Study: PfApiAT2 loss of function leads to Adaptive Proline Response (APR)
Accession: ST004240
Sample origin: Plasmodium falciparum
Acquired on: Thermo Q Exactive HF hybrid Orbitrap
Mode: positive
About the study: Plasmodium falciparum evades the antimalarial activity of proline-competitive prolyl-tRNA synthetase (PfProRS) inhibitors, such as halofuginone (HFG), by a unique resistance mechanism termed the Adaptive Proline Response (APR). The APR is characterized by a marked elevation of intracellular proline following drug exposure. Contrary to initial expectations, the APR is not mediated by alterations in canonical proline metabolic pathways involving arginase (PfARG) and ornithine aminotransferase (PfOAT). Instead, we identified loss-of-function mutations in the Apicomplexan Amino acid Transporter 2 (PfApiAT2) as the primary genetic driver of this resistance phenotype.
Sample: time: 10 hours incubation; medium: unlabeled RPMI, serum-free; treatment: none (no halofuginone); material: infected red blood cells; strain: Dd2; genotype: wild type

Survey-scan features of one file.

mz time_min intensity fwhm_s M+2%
118.065 0.38 1.6e6 2 -
130.159 0.38 1.6e6 2 -
212.074 0.38 1.5e6 1 13
284.330 0.38 1.1e6 1 -
231.116 0.38 9.8e5 2 -
236.070 0.38 6.5e5 1 -
101.071 0.38 6.2e5 1 -
210.058 0.38 5.8e5 1 -
145.169 0.38 4.0e5 1 -
100.112 0.38 3.4e5 2 -
170.027 0.38 3.0e5 1 -
520.508 0.38 2.9e5 6 -
259.147 0.38 2.8e5 2 -
118.086 0.38 2.8e5 1 -
196.169 0.38 1.6e6 75 -
104.107 0.38 1.2e6 5 -
163.133 0.38 1.1e6 8 -
171.149 0.38 5.4e5 75 -
760.583 0.42 6.5e5 1 14
616.175 0.42 3.9e5 3 -
114.092 0.45 3.0e5 5 -
144.982 0.45 4.5e5 14 -
114.092 0.48 2.8e5 2 -
75.100 0.48 5.8e5 2 -
104.107 0.55 4.1e5 9 -
158.027 0.57 2.7e6 5 -
616.175 0.59 6.0e5 2 8
532.355 0.59 3.0e5 2 -
338.341 0.61 3.6e5 1 -
158.027 0.63 2.7e6 9 -
144.982 0.63 3.2e5 2 -
296.045 0.67 1.2e6 36 -
100.076 0.67 3.4e5 11 -
104.107 0.70 3.5e5 23 -
616.175 0.71 5.1e5 2 10
100.076 0.71 3.7e5 4 -
144.982 0.73 4.7e5 6 -
102.128 0.74 1.3e6 4 -
144.982 0.79 3.5e5 50 -
130.159 0.80 6.9e5 9 -
114.092 0.80 3.9e5 19 -
114.092 0.83 3.1e5 3 -
250.987 0.91 1.0e6 36 -
223.988 0.91 4.1e5 65 -
114.092 0.91 3.7e5 6 -
272.969 0.91 3.5e5 37 -
130.159 0.92 6.7e5 8 -
265.003 0.94 4.1e5 34 -
118.065 0.96 4.5e5 2 -
616.175 0.96 2.8e5 1 -
130.159 0.97 6.4e5 2 -
163.133 0.98 1.0e6 37 -
185.115 1.03 2.9e5 14 -
616.175 1.03 4.3e5 1 -
100.076 1.05 4.7e5 22 -
130.159 1.08 6.6e5 9 -
130.159 1.14 5.8e5 3 -
163.133 1.15 1.1e6 10 -
100.076 1.15 4.2e5 5 -
215.978 1.16 3.7e5 8 -
616.175 1.16 3.1e5 3 -
275.258 1.18 6.2e5 6 -
292.284 1.18 3.3e5 6 -
369.351 1.19 7.1e5 5 -
320.315 1.19 3.0e5 5 -
377.196 1.19 3.1e5 6 -
130.159 1.22 5.5e5 3 -
100.076 1.23 4.0e5 3 -
364.341 1.25 1.3e6 5 -
336.310 1.25 9.6e5 6 3
416.267 1.26 5.5e5 6 -
421.222 1.26 5.2e5 6 5
444.298 1.26 3.4e5 6 -
319.284 1.26 8.3e5 6 -
114.092 1.29 3.6e5 36 -
118.065 1.32 4.9e5 32 -
616.175 1.32 4.4e5 1 -
408.368 1.35 8.1e5 5 -
164.092 1.35 3.0e5 49 -
380.336 1.35 6.5e5 6 -
460.293 1.35 5.7e5 7 4
230.140 1.35 4.3e5 72 -
465.249 1.35 4.0e5 8 -
488.325 1.35 3.3e5 5 -
363.310 1.35 3.0e5 6 -
130.159 1.36 7.1e5 10 -
338.341 1.36 3.1e5 1 -
265.003 1.37 8.7e5 13 -
146.081 1.37 2.7e5 50 -
125.090 1.38 3.8e5 85 -
158.154 1.38 3.5e5 58 -
100.076 1.39 5.0e5 14 -
250.987 1.43 1.5e6 24 -
272.969 1.43 3.0e5 25 -
452.394 1.46 5.4e5 4 -
424.363 1.47 7.4e5 4 -
429.318 1.47 6.1e5 3 4
504.320 1.48 4.6e5 4 -
118.065 1.53 4.0e5 3 -
130.159 1.54 4.7e5 3 -
86.096 1.55 3.1e5 4 -
130.159 1.56 4.3e5 3 -
74.096 1.57 7.0e5 6 -
792.669 1.59 2.8e5 4 -
766.653 1.59 4.2e5 4 -
680.580 1.60 5.5e5 5 -
70.951 1.60 5.3e5 1 -
73.394 1.61 6.0e5 1 -
654.566 1.61 5.1e5 7 -
71.175 1.61 3.2e5 3 -
689.589 1.62 2.3e6 5 -
269.226 1.62 4.8e5 4 -
70.951 1.62 1.4e6 1 -
666.601 1.62 5.4e5 4 -
693.541 1.62 3.2e5 6 -
70.727 1.63 9.5e5 2 -
664.585 1.63 2.7e6 4 -
601.518 1.63 2.6e6 5 -
667.527 1.63 9.0e5 6 -
690.596 1.63 7.9e5 5 -
623.561 1.63 6.0e5 3 -
285.221 1.63 4.3e5 5 -
610.183 1.63 3.7e5 4 36
655.569 1.63 3.5e5 5 -
76.284 1.63 3.5e5 4 -
659.501 1.63 3.4e5 3 -
652.551 1.63 3.4e5 6 -
678.564 1.63 3.4e5 6 -
73.393 1.63 3.3e5 3 -
605.550 1.64 2.2e6 5 -
645.543 1.64 2.1e6 5 14
665.510 1.64 1.2e6 5 -
682.537 1.64 1.0e6 5 -
71.062 1.64 6.9e5 3 -
70.950 1.64 6.4e5 2 -
648.555 1.64 6.3e5 4 -
691.525 1.64 5.4e5 4 -
387.288 1.64 5.3e5 5 -
73.505 1.64 4.0e5 4 -
325.273 1.64 3.6e5 4 -
708.554 1.64 3.5e5 5 -
591.534 1.64 2.8e5 4 -
70.502 1.64 2.7e5 4 -
619.529 1.64 2.5e6 4 -
70.951 1.64 1.8e6 1 -
621.544 1.64 1.7e6 4 -
680.478 1.64 1.4e6 4 14
639.496 1.64 1.4e6 6 -
624.555 1.64 1.3e6 4 -
626.570 1.64 1.3e6 4 10
361.273 1.64 1.2e6 4 -
595.529 1.64 1.2e6 4 14
73.394 1.64 9.4e5 3 -
263.236 1.64 9.3e5 4 -
669.544 1.64 8.9e5 4 -
70.503 1.64 8.5e5 4 -
287.236 1.64 7.3e5 4 -
73.716 1.64 6.5e5 4 -
630.508 1.64 5.8e5 5 -
671.560 1.64 5.6e5 4 -
363.289 1.64 5.3e5 5 -
70.839 1.64 5.1e5 4 -
359.257 1.64 5.0e5 4 -
625.518 1.64 4.9e5 5 -
650.570 1.64 4.9e5 4 -
652.586 1.64 4.9e5 3 -
73.618 1.64 4.5e5 4 -
627.534 1.64 4.1e5 5 -
674.570 1.64 4.1e5 4 -
73.170 1.64 4.1e5 4 -
582.508 1.64 4.1e5 4 -
71.175 1.64 3.9e5 3 -
708.510 1.64 3.8e5 4 -
70.615 1.64 3.6e5 4 -
657.485 1.64 3.2e5 3 -
501.376 1.64 2.9e5 2 -
709.513 1.64 2.9e5 3 -
629.550 1.64 2.9e5 4 -
706.539 1.64 2.8e5 3 -
73.827 1.64 2.7e5 4 -
589.518 1.64 2.7e5 3 -
656.524 1.65 2.0e6 5 -
575.502 1.65 1.2e6 4 -
584.524 1.65 8.5e5 4 -
327.288 1.65 5.8e5 5 -
599.503 1.65 5.3e5 5 -
654.508 1.65 4.2e5 4 -
676.549 1.65 3.8e5 3 -
593.513 1.65 3.7e5 4 -
70.726 1.65 3.4e5 2 -
637.482 1.65 3.4e5 7 -
549.487 1.65 3.0e5 5 -
615.496 1.65 2.0e6 5 -
335.257 1.65 8.7e5 5 -
311.257 1.65 7.4e5 4 -
496.420 1.65 6.8e5 2 -
598.540 1.65 5.5e5 4 -
591.498 1.65 5.2e5 4 -
606.509 1.65 4.6e5 4 -
536.165 1.65 4.1e5 3 -
680.522 1.65 3.4e5 5 -
468.389 1.67 2.1e6 3 7
613.481 1.67 4.5e5 6 -
447.346 1.67 3.9e5 6 20
473.344 1.67 8.6e5 2 -
575.283 1.67 7.6e5 3 -
70.810 1.67 6.9e5 5 -
634.647 1.67 3.7e5 5 -
72.702 1.68 5.4e5 5 -
548.346 1.68 4.9e5 2 -
489.303 1.69 2.1e6 4 -
419.315 1.69 1.3e6 6 -
249.184 1.69 4.7e5 6 -
371.314 1.69 3.3e5 5 -
682.361 1.69 3.0e5 5 -
545.350 1.70 4.6e5 4 -
431.234 1.70 1.4e6 3 -
534.361 1.70 7.1e5 3 -
546.345 1.70 3.1e5 3 -
525.253 1.71 3.2e5 3 -
531.275 1.71 2.8e5 4 -
391.283 1.71 2.3e6 5 -
458.399 1.71 7.7e5 4 -
377.228 1.71 7.6e5 4 -
329.160 1.71 5.4e5 3 -
526.461 1.71 5.0e5 5 -
361.221 1.71 4.7e5 3 -
329.210 1.71 4.6e5 4 -
199.133 1.71 4.0e5 3 -
560.385 1.71 3.6e5 3 -
393.205 1.71 2.9e5 4 -
420.331 1.71 2.9e5 4 -
474.312 1.71 2.6e5 3 -
403.232 1.72 1.4e6 3 -
172.115 1.72 1.3e6 5 -
502.316 1.72 3.6e5 5 -
464.381 1.74 5.9e5 6 -
205.086 1.74 5.7e5 3 -
321.241 1.74 3.0e5 3 -
149.023 1.75 2.0e6 5 -
279.159 1.75 9.4e5 4 -
484.254 1.75 5.8e5 3 -
245.138 1.75 3.2e5 5 -
337.143 1.75 2.8e5 3 -
163.075 1.75 2.2e6 3 -
390.336 1.75 9.0e5 4 -
116.053 1.75 7.6e5 4 -
299.257 1.75 7.2e5 6 -
544.421 1.75 5.0e5 5 -
343.153 1.75 4.6e5 3 -
355.299 1.75 4.5e5 3 -
221.096 1.75 4.4e5 2 -
475.297 1.75 4.0e5 3 -
526.410 1.75 3.3e5 6 -
531.444 1.75 2.9e5 6 -
307.226 1.76 2.6e6 3 -
695.363 1.76 4.8e5 5 -
540.447 1.76 3.5e5 2 -
279.231 1.76 3.7e5 6 -
157.122 1.76 2.0e6 3 -
330.263 1.76 5.4e5 3 -
305.247 1.76 3.1e5 5 -
313.237 1.77 1.0e6 3 -
225.148 1.77 9.7e5 3 -
229.143 1.77 9.1e5 5 -
530.442 1.77 7.9e5 6 -
295.226 1.77 6.6e5 4 -
493.388 1.77 6.0e5 4 -
308.229 1.77 5.9e5 3 -
347.218 1.77 5.8e5 2 -
518.405 1.77 5.0e5 4 -
289.216 1.77 3.9e5 4 -
373.309 1.77 3.6e5 4 -
488.394 1.77 3.4e5 6 -
535.397 1.77 3.0e5 3 -
269.247 1.77 2.7e5 3 -
514.409 1.77 2.7e5 5 -
495.405 1.77 2.7e5 4 -
528.426 1.77 1.4e6 6 -
463.378 1.78 1.7e6 8 -
531.407 1.78 9.9e5 4 -
467.372 1.78 5.3e5 4 23
619.308 1.78 5.0e5 3 -
533.381 1.78 4.7e5 4 -
502.410 1.78 1.5e6 6 -
517.371 1.78 8.2e5 3 -
562.337 1.78 5.2e5 3 -
431.094 1.79 1.3e6 2 -
516.426 1.79 3.7e5 5 -
133.065 1.79 1.4e6 4 -
584.524 1.79 1.4e6 4 -
621.544 1.79 1.4e6 4 -
507.365 1.79 5.6e5 3 -
361.273 1.79 5.2e5 4 -
119.086 1.79 3.8e5 7 -
593.513 1.79 3.1e5 3 -
403.311 1.79 2.9e5 2 -
71.062 1.79 2.8e5 2 -
367.335 1.80 2.7e6 3 30
265.003 1.80 1.3e6 3 -
595.529 1.80 1.3e6 4 -
619.529 1.80 1.3e6 3 -
645.542 1.80 1.2e6 6 -
601.518 1.80 1.2e6 4 -
375.216 1.80 1.1e6 4 -
319.153 1.80 1.1e6 4 -
575.502 1.80 1.0e6 4 -
626.570 1.80 9.2e5 4 -
243.210 1.80 8.7e5 3 -
582.342 1.80 8.6e5 4 -
512.415 1.80 8.5e5 3 -
311.257 1.80 8.2e5 4 -
70.951 1.80 7.9e5 4 -
147.117 1.80 7.4e5 3 -
285.242 1.80 7.4e5 4 -
598.540 1.80 7.1e5 4 -
624.555 1.80 7.0e5 5 -
175.148 1.80 6.8e5 3 -
200.972 1.80 6.6e5 4 -
263.236 1.80 6.4e5 4 -
149.132 1.80 6.2e5 3 -
594.160 1.80 5.9e5 3 -
327.289 1.80 5.6e5 4 -
189.164 1.80 4.7e5 2 -
395.366 1.80 4.7e5 3 -
219.210 1.80 4.6e5 3 -
549.488 1.80 4.5e5 3 -
70.727 1.80 4.1e5 4 -
81.070 1.80 3.5e5 2 -
569.316 1.80 3.5e5 3 -
469.234 1.80 3.4e5 4 -
365.319 1.80 3.4e5 3 -
133.101 1.80 3.3e5 4 -
217.195 1.80 3.2e5 3 -
189.127 1.80 3.0e5 5 -
245.226 1.80 2.9e5 3 -
659.500 1.80 2.8e5 6 -
201.164 1.80 2.8e5 7 -
474.378 1.80 2.7e5 6 -
229.195 1.80 2.6e5 2 -
605.550 1.80 2.0e6 3 10
223.988 1.80 1.7e6 5 -
161.132 1.80 1.2e6 3 -
397.382 1.80 8.8e5 2 -
135.117 1.80 7.4e5 3 -
121.101 1.80 6.7e5 3 -
383.365 1.80 5.9e5 3 -
445.367 1.80 5.8e5 11 -
257.226 1.80 5.5e5 2 -
105.070 1.80 5.4e5 3 -
623.561 1.80 4.8e5 3 -
381.350 1.80 4.2e5 2 -
325.273 1.80 4.0e5 4 -
92.336 1.80 3.6e5 3 -
582.509 1.80 3.4e5 5 -
599.503 1.80 3.3e5 4 -
191.106 1.80 2.9e5 6 -
285.257 1.80 2.8e5 2 -
476.336 1.80 2.7e5 3 -
81.070 1.80 4.4e5 1 -
233.226 1.80 3.1e5 3 -
205.195 1.80 3.1e5 3 -
273.257 1.80 2.8e5 3 -
203.179 1.81 5.7e5 3 -
625.177 1.81 3.7e5 3 -
661.155 1.82 5.6e5 2 -
182.962 1.82 4.3e5 4 -
589.480 1.82 2.9e5 6 -
627.173 1.82 2.7e5 2 -
376.258 1.82 2.4e6 3 -
399.325 1.82 1.8e6 3 -
421.316 1.82 1.4e6 4 -
398.241 1.82 1.1e6 4 -
616.175 1.82 1.0e6 3 17
418.175 1.82 8.3e5 5 -
291.101 1.82 8.2e5 4 -
418.222 1.82 5.5e5 3 -
587.297 1.82 4.3e5 4 -
381.314 1.82 3.8e5 5 -
760.583 1.82 3.5e5 3 -
272.969 1.82 3.4e5 5 -
665.589 1.82 3.4e5 5 -
701.278 1.82 3.2e5 3 -
696.322 1.82 2.8e5 4 -
502.243 1.82 2.7e5 4 -
462.202 1.83 2.3e6 4 -
387.325 1.83 1.1e6 2 -
417.336 1.83 1.1e6 2 -
632.451 1.83 6.3e5 3 -
135.080 1.83 3.0e5 9 -
409.331 1.83 3.0e5 3 -
438.157 1.83 2.7e5 2 -
457.329 1.83 3.5e5 3 -
449.148 1.84 2.1e6 3 -
277.128 1.84 8.2e5 4 -
279.112 1.84 6.6e5 5 -
674.643 1.84 6.1e5 3 -
522.238 1.84 6.0e5 3 -
203.091 1.84 5.0e5 5 -
157.049 1.84 3.7e5 5 -
